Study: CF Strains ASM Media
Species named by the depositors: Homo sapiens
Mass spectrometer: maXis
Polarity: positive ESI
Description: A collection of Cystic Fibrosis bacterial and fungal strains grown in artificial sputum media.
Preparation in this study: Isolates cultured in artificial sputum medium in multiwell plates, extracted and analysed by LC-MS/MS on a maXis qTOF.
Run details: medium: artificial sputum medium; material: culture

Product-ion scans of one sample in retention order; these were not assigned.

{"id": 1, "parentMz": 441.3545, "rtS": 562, "peakList": [[80.9492, 132], [102.9484, 155], [109.1027, 128], [124.0392, 151], [139.1236, 107], [233.1973, 103], [265.1329, 88], [276.2687, 109], [279.0843, 84], [284.9763, 132], [303.1844, 113], [307.2302, 125], [328.1944, 144], [360.1270, 109], [381.2318, 98], [399.2152, 100], [439.1789, 94], [441.3557, 1000]]}

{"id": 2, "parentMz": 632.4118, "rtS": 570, "peakList": [[106.0494, 154], [184.0698, 198], [209.0763, 162], [216.1075, 166], [242.1072, 147], [244.1276, 215], [266.9944, 293], [267.1341, 173], [293.1730, 223], [299.0648, 156], [356.0777, 141], [357.0674, 147], [359.0348, 143], [460.2786, 168], [569.4235, 166], [572.3956, 345], [630.4005, 219], [632.4109, 1000]]}

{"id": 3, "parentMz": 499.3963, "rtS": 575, "peakList": [[90.0632, 141], [109.1006, 111], [136.0574, 103], [154.0846, 90], [179.0874, 96], [189.1309, 99], [199.1286, 126], [223.0973, 139], [237.1112, 99], [264.2629, 126], [293.1821, 101], [355.3333, 109], [399.2866, 113], [422.9065, 109], [478.2100, 90], [496.3936, 137], [497.3240, 122], [499.3955, 1000]]}

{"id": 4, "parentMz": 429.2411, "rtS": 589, "peakList": [[164.9855, 966], [178.9996, 842], [179.9997, 237], [180.9812, 502], [181.9769, 239], [194.9948, 366], [196.9760, 819], [197.0125, 525], [198.9904, 584], [210.9881, 477], [213.0051, 416], [214.0088, 359], [214.9880, 803], [215.9869, 248], [229.0005, 1000], [232.9961, 296], [247.0126, 427], [265.0729, 429]]}

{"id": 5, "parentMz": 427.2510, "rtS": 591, "peakList": [[164.9867, 423], [178.9993, 1000], [179.9985, 238], [180.9816, 408], [182.9979, 259], [194.9971, 762], [196.9750, 480], [197.0103, 327], [198.9919, 242], [210.9890, 346], [213.0084, 571], [214.0069, 312], [214.9863, 531], [229.0007, 524], [232.9936, 287], [265.0758, 327], [281.0752, 248], [427.2546, 253]]}

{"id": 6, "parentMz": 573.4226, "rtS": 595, "peakList": [[132.0438, 107], [169.0491, 153], [178.0914, 110], [213.0745, 128], [223.1332, 145], [227.1189, 109], [239.0560, 226], [241.0719, 119], [247.1053, 172], [248.0885, 153], [248.1273, 106], [266.1311, 156], [303.1743, 109], [349.1804, 224], [359.2272, 119], [461.3011, 196], [465.2495, 156], [573.4243, 1000]]}

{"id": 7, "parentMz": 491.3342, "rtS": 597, "peakList": [[101.0713, 107], [167.0648, 128], [169.0852, 105], [187.1053, 155], [196.0746, 137], [235.2021, 128], [308.2975, 135], [327.2103, 137], [334.8159, 146], [336.8066, 121], [363.3370, 135], [377.1826, 123], [379.2057, 116], [394.4044, 139], [450.8702, 121], [488.3527, 107], [489.3287, 226], [491.3334, 1000]]}

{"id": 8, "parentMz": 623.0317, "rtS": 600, "peakList": [[107.0836, 225], [109.0882, 160], [125.9891, 283], [264.2683, 700], [268.2984, 183], [269.0022, 160], [281.1344, 193], [282.2780, 191], [351.9603, 175], [373.9549, 162], [393.9726, 204], [413.9653, 272], [415.9682, 372], [455.9871, 341], [477.9880, 316], [540.0063, 684], [621.4165, 179], [623.0294, 1000]]}

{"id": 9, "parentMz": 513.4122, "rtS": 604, "peakList": [[87.0460, 20], [89.9651, 17], [95.0872, 17], [109.1006, 17], [141.1662, 15], [179.0635, 20], [284.2688, 15], [290.8486, 16], [293.1754, 17], [332.2346, 16], [342.1594, 17], [347.8157, 19], [348.6912, 15], [361.4146, 17], [457.2860, 19], [510.7675, 17], [511.3826, 18], [513.4113, 1000]]}

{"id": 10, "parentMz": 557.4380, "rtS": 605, "peakList": [[99.0451, 53], [211.0785, 59], [218.1107, 50], [256.2620, 45], [276.1564, 54], [299.0452, 43], [397.3706, 45], [402.2675, 68], [407.1903, 55], [443.3086, 44], [445.2472, 55], [457.2862, 51], [493.3426, 47], [554.2384, 60], [554.9219, 54], [555.4633, 56], [555.5308, 43], [557.4354, 1000]]}

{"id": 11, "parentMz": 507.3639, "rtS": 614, "peakList": [[89.0587, 138], [133.0851, 98], [137.0936, 98], [161.0562, 95], [175.0406, 85], [187.0320, 107], [193.0468, 153], [230.1748, 87], [254.2487, 87], [264.2711, 160], [283.1071, 107], [367.3418, 125], [393.2247, 230], [395.2412, 293], [395.3051, 96], [504.2812, 225], [505.3429, 349], [507.3636, 1000]]}

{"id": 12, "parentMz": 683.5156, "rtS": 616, "peakList": [[164.0087, 115], [207.1093, 108], [216.1360, 123], [219.1544, 108], [228.0921, 111], [232.1243, 106], [244.1331, 120], [251.0937, 128], [262.1425, 141], [288.1187, 156], [306.1358, 167], [306.1723, 122], [308.1498, 1000], [348.1573, 126], [380.2079, 141], [519.3688, 293], [520.3685, 181], [644.4337, 111]]}

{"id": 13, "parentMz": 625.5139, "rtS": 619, "peakList": [[99.9929, 106], [143.9097, 99], [163.1212, 118], [264.1215, 207], [264.2658, 167], [265.2722, 203], [282.2744, 158], [283.2809, 156], [311.2869, 144], [329.0826, 107], [351.2929, 148], [393.9756, 129], [455.1995, 139], [477.9900, 131], [540.0021, 208], [540.0938, 104], [622.0265, 1000], [623.0319, 281]]}

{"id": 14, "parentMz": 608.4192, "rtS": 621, "peakList": [[115.0729, 315], [116.0687, 302], [129.1452, 360], [181.0829, 320], [195.0628, 409], [207.0706, 706], [264.2690, 640], [282.2823, 404], [299.3102, 369], [309.3254, 373], [493.2721, 355], [495.2962, 782], [496.2897, 351], [546.3790, 507], [547.3993, 378], [605.4053, 1000], [606.3995, 902], [608.4195, 902]]}

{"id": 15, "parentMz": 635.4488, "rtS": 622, "peakList": [[125.0954, 138], [131.0384, 123], [147.0868, 157], [264.2683, 233], [282.2774, 215], [309.2442, 125], [340.2686, 142], [363.1743, 188], [388.7520, 119], [391.1897, 140], [409.1868, 160], [499.1306, 118], [515.9415, 129], [521.3031, 134], [523.3206, 451], [574.4875, 123], [633.4356, 646], [635.4478, 1000]]}

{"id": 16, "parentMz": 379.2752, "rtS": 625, "peakList": [[87.0442, 132], [93.9836, 99], [135.9717, 103], [170.0663, 123], [183.0550, 145], [183.0899, 94], [206.0878, 99], [207.0891, 109], [208.0886, 87], [210.0806, 110], [211.0925, 112], [220.0969, 101], [224.0865, 103], [265.2691, 134], [282.1346, 105], [322.2122, 94], [333.2283, 92], [379.2736, 1000]]}

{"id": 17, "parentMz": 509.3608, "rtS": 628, "peakList": [[100.0746, 127], [123.0297, 123], [193.8985, 97], [222.1367, 111], [246.1213, 131], [256.2592, 341], [256.3069, 125], [264.8127, 109], [283.2648, 129], [318.7949, 127], [327.1998, 99], [397.2294, 148], [447.3824, 119], [453.7877, 123], [460.2982, 101], [467.3406, 111], [469.3409, 121], [509.3596, 1000]]}

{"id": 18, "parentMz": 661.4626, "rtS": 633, "peakList": [[148.1203, 85], [157.1281, 91], [165.1662, 84], [195.0978, 174], [264.2664, 155], [281.2503, 87], [405.2259, 212], [406.2234, 115], [467.3882, 82], [489.3534, 101], [490.3359, 85], [523.4316, 80], [523.4700, 85], [528.9445, 77], [551.3319, 89], [552.3636, 107], [659.5378, 104], [661.4631, 1000]]}

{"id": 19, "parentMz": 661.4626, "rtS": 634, "peakList": [[121.0618, 143], [124.0857, 168], [146.0974, 154], [211.2026, 147], [235.1532, 149], [242.2784, 205], [307.1604, 152], [405.2280, 267], [452.2511, 138], [467.3759, 175], [489.3525, 241], [495.3002, 140], [500.3475, 145], [508.3548, 152], [523.4808, 396], [524.4626, 152], [659.4444, 138], [661.4642, 1000]]}

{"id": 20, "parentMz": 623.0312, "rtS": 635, "peakList": [[125.0997, 239], [135.1130, 199], [159.0993, 199], [264.2690, 1000], [292.3080, 217], [331.9483, 196], [332.2997, 232], [358.2583, 211], [372.1039, 220], [477.9887, 459], [532.6953, 226], [540.0073, 495], [620.3720, 214], [620.5158, 239], [620.5917, 217], [621.4089, 410], [621.4521, 422], [623.0310, 575]]}

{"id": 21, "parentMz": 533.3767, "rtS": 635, "peakList": [[95.0852, 86], [115.1261, 47], [219.1688, 54], [220.1734, 47], [254.2410, 49], [264.2649, 86], [271.2758, 53], [281.2970, 175], [282.2773, 1000], [283.2823, 63], [299.3039, 138], [316.0661, 49], [426.7907, 52], [444.8038, 64], [477.3279, 48], [531.3055, 74], [531.3871, 75], [533.3801, 151]]}

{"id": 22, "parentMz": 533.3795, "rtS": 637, "peakList": [[200.8858, 38], [207.8564, 41], [227.2017, 38], [264.2663, 81], [271.8264, 41], [281.1905, 45], [281.2948, 160], [282.2775, 1000], [298.2792, 50], [299.3057, 148], [301.1114, 43], [310.3058, 45], [353.3616, 40], [364.1598, 39], [378.2974, 55], [473.3562, 44], [475.4237, 39], [533.3746, 53]]}

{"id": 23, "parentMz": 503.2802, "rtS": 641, "peakList": [[99.0431, 117], [105.0689, 151], [126.1022, 113], [137.1308, 135], [143.0893, 244], [144.0862, 133], [149.1284, 117], [189.0161, 120], [200.0582, 113], [244.7600, 117], [253.2130, 117], [271.2464, 122], [411.2793, 120], [457.2703, 326], [458.1463, 133], [501.3307, 135], [501.4320, 124], [503.2801, 1000]]}

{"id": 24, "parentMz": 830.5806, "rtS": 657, "peakList": [[87.0407, 122], [117.0918, 107], [124.0883, 103], [160.1094, 127], [184.0725, 95], [195.1548, 124], [200.1207, 124], [203.1308, 125], [229.1511, 95], [234.1765, 100], [254.9883, 140], [261.1732, 100], [274.9100, 100], [334.1696, 96], [336.1785, 96], [403.7212, 125], [788.7225, 100], [830.5769, 1000]]}

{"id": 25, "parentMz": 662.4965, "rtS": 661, "peakList": [[89.0644, 100], [135.1179, 104], [164.9163, 94], [239.2408, 224], [249.1871, 97], [278.2552, 95], [278.2817, 90], [420.2989, 97], [421.3078, 102], [429.2921, 107], [457.2754, 85], [523.4664, 128], [543.8571, 92], [550.3668, 299], [551.3790, 116], [630.8761, 94], [660.6388, 88], [662.4984, 1000]]}

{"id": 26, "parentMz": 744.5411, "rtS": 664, "peakList": [[83.0843, 97], [99.0768, 96], [125.0932, 96], [155.0116, 103], [166.0183, 86], [216.9236, 100], [251.1057, 99], [403.2373, 90], [509.3884, 92], [553.3940, 107], [603.5340, 247], [604.5405, 113], [605.5499, 140], [631.4901, 128], [632.4116, 99], [742.4642, 92], [742.5244, 204], [744.5341, 1000]]}

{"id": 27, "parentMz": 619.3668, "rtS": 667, "peakList": [[108.0817, 257], [109.1033, 188], [190.9729, 188], [241.1046, 206], [250.1892, 195], [262.2518, 228], [264.2713, 834], [282.2826, 412], [324.3405, 210], [329.9818, 228], [331.9592, 188], [391.9848, 191], [486.8876, 235], [558.0140, 533], [600.5339, 213], [616.5776, 382], [617.4907, 213], [619.3677, 1000]]}

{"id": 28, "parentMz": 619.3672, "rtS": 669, "peakList": [[82.0693, 294], [95.0875, 340], [107.0880, 273], [109.1010, 529], [188.0778, 286], [222.1099, 256], [242.2916, 286], [262.2642, 403], [264.2709, 651], [282.2810, 399], [301.1881, 256], [432.7264, 248], [455.9901, 256], [540.0084, 302], [604.6140, 323], [617.3793, 416], [617.6609, 256], [619.3635, 1000]]}

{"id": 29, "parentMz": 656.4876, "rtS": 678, "peakList": [[177.0876, 111], [205.0661, 107], [220.1710, 109], [242.2881, 131], [263.1143, 117], [263.9888, 111], [264.1249, 138], [266.2740, 99], [282.2117, 104], [297.2067, 104], [320.1133, 122], [432.2492, 105], [544.3593, 304], [545.3553, 267], [546.3707, 156], [613.5466, 143], [616.3416, 104], [656.4876, 1000]]}

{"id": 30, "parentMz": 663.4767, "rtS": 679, "peakList": [[112.1196, 151], [148.0577, 144], [206.9177, 182], [207.0693, 156], [208.9069, 163], [225.0768, 326], [233.1734, 166], [264.2682, 156], [279.1940, 141], [437.2140, 173], [549.3343, 369], [601.4348, 321], [602.4517, 194], [607.3904, 149], [621.0388, 146], [660.6264, 204], [661.4652, 1000], [663.4739, 465]]}
